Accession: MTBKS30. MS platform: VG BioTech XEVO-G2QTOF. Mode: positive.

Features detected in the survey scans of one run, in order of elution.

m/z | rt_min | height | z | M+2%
186.111 | 1.38 | 1.4e2 | - | -
147.027 | 1.38 | 1.8e2 | - | -
188.125 | 1.38 | 1.3e2 | - | -
99.044 | 1.38 | 1.2e2 | - | -
193.070 | 1.38 | 1.1e2 | - | -
335.079 | 1.39 | 3.3e2 | - | -
275.994 | 1.39 | 1.4e2 | - | -
109.028 | 1.39 | 1.3e2 | - | -
138.052 | 1.39 | 1.2e2 | - | -
263.955 | 1.39 | 1.8e2 | - | -
440.021 | 1.39 | 1.1e2 | - | -
175.025 | 1.39 | 2.3e2 | - | -
220.124 | 1.39 | 2.1e2 | - | -
133.050 | 1.39 | 1.3e2 | - | -
344.137 | 1.39 | 3.3e2 | - | -
241.153 | 1.39 | 1.7e2 | - | -
177.040 | 1.39 | 1.1e2 | - | -
231.099 | 1.40 | 1.7e2 | - | -
230.155 | 1.40 | 1.2e2 | - | -
145.047 | 1.40 | 1.9e2 | - | -
190.112 | 1.40 | 1.4e2 | - | -
161.041 | 1.40 | 1.1e2 | - | -
147.072 | 1.43 | 1.9e2 | - | -
184.987 | 1.43 | 1.7e2 | - | -
242.984 | 1.43 | 1.5e2 | - | -
96.962 | 1.43 | 1.4e2 | - | -
132.141 | 1.43 | 2.3e2 | - | -
186.116 | 1.43 | 1.9e2 | - | -
263.008 | 1.43 | 1.3e2 | - | -
188.129 | 1.43 | 1.3e2 | - | -
181.052 | 1.43 | 3.2e2 | - | -
162.076 | 1.43 | 3.1e2 | - | -
190.104 | 1.43 | 1.8e2 | - | -
203.056 | 1.43 | 1.7e2 | - | -
221.089 | 1.43 | 1.5e2 | - | -
154.083 | 1.43 | 1.2e2 | - | -
172.096 | 1.43 | 4.5e2 | - | -
337.086 | 1.43 | 3.3e2 | - | -
113.962 | 1.43 | 2.6e2 | - | -
143.958 | 1.43 | 1.9e2 | - | -
161.048 | 1.43 | 1.6e2 | - | -
171.029 | 1.43 | 1.5e2 | - | -
174.077 | 1.43 | 1.5e2 | - | -
166.082 | 1.43 | 1.3e2 | - | -
110.009 | 1.43 | 1.2e2 | - | -
256.128 | 1.43 | 1.2e2 | - | -
381.086 | 1.44 | 2.2e2 | - | -
223.062 | 1.44 | 1.7e2 | - | -
204.086 | 1.44 | 1.5e2 | - | -
163.938 | 1.44 | 1.4e2 | - | -
277.041 | 1.44 | 2.2e2 | - | -
146.077 | 1.44 | 1.5e2 | - | -
115.039 | 1.44 | 2.6e2 | - | -
144.101 | 1.44 | 2.3e2 | - | -
145.052 | 1.44 | 1.6e2 | - | -
158.044 | 1.44 | 1.4e2 | - | -
199.150 | 1.44 | 1.3e2 | - | -
111.006 | 1.44 | 1.7e2 | - | -
118.943 | 1.44 | 1.6e2 | - | -
147.076 | 1.45 | 3.1e2 | - | -
381.078 | 1.45 | 3.9e2 | - | -
129.054 | 1.45 | 1.4e2 | - | -
153.040 | 1.45 | 2.0e2 | - | -
204.030 | 1.45 | 1.9e2 | - | -
263.018 | 1.45 | 1.8e2 | - | -
437.972 | 1.45 | 1.7e2 | - | -
120.066 | 1.45 | 1.6e2 | - | -
201.953 | 1.46 | 3.6e2 | - | -
188.091 | 1.46 | 2.9e2 | - | -
241.153 | 1.46 | 1.4e2 | - | -
337.091 | 1.46 | 4.1e2 | - | -
130.055 | 1.46 | 2.4e2 | - | -
175.022 | 1.46 | 1.8e2 | - | -
182.983 | 1.46 | 2.0e2 | - | -
154.086 | 1.46 | 1.7e2 | - | -
147.028 | 1.46 | 1.6e2 | - | -
120.063 | 1.46 | 1.6e2 | - | -
137.061 | 1.47 | 4.6e2 | - | -
186.957 | 1.47 | 2.9e2 | - | -
160.094 | 1.47 | 2.0e2 | - | -
153.042 | 1.47 | 1.3e2 | - | -
287.983 | 1.47 | 1.3e2 | - | -
335.079 | 1.47 | 1.4e2 | - | -
159.028 | 1.47 | 1.3e2 | - | -
193.930 | 1.47 | 1.3e2 | - | -
188.125 | 1.47 | 1.2e2 | - | -
144.104 | 1.47 | 3.4e2 | - | -
137.057 | 1.47 | 2.6e2 | - | -
352.046 | 1.47 | 1.8e2 | - | -
166.085 | 1.47 | 1.6e2 | - | -
174.074 | 1.47 | 1.2e2 | - | -
158.119 | 1.48 | 1.4e2 | - | -
137.045 | 1.48 | 1.3e2 | - | -
174.114 | 1.48 | 1.3e2 | - | -
128.950 | 1.48 | 4.3e2 | - | -
159.967 | 1.48 | 2.8e2 | - | -
215.136 | 1.48 | 1.6e2 | - | -
242.985 | 1.48 | 1.3e2 | - | -
98.981 | 1.48 | 1.2e2 | - | -
199.155 | 1.48 | 1.1e2 | - | -
